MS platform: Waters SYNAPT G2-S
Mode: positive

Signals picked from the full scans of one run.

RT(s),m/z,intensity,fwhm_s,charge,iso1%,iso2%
1061,703.504,5.5e2,25,-,-,-
1061,838.779,5.4e2,69,-,-,-
1061,255.232,4.7e2,57,-,-,-
1064,608.387,1.1e3,140,-,-,-
1064,124.087,1.1e3,235,-,-,-
1064,760.576,7.8e2,152,-,-,-
1064,234.185,6.4e2,131,-,-,-
1064,521.133,5.3e2,78,-,-,-
1064,439.196,4.6e2,78,-,-,-
1064,164.107,4.6e2,139,-,-,-
1064,568.475,3.2e2,29,-,-,-
1068,523.472,1.3e3,86,-,-,-
1068,690.195,7.5e2,144,-,-,-
1068,291.994,6.0e2,46,-,-,-
1068,745.549,5.1e2,57,-,-,-
1068,678.470,3.4e2,25,-,-,-
1073,781.146,1.1e3,54,-,-,-
1073,600.465,1.0e3,168,-,-,-
1073,764.213,1.0e3,93,-,-,-
1073,206.117,9.9e2,279,-,-,-
1073,158.154,7.3e2,226,-,-,-
1073,299.162,6.8e2,159,-,-,-
1073,570.594,6.2e2,34,-,-,-
1073,431.392,5.9e2,32,-,-,-
1073,118.066,5.2e2,34,-,-,-
1073,369.351,5.2e2,78,-,-,-
1073,533.343,3.3e2,20,-,-,-
1076,787.597,1.3e3,46,-,-,-
1076,239.148,7.2e2,61,-,-,-
1076,221.139,5.8e2,37,-,-,-
1076,495.264,5.6e2,62,-,-,-
1076,816.654,5.5e2,61,-,-,-
1076,795.721,5.1e2,57,-,-,-
1081,710.201,1.0e3,233,1,58,-
1081,311.203,9.5e2,230,-,-,-
1081,614.188,9.2e2,29,-,-,-
1081,158.130,7.8e2,29,-,-,-
1081,577.517,7.7e2,81,-,-,-
1081,790.589,6.8e2,46,-,-,-
1081,688.515,6.7e2,144,-,-,-
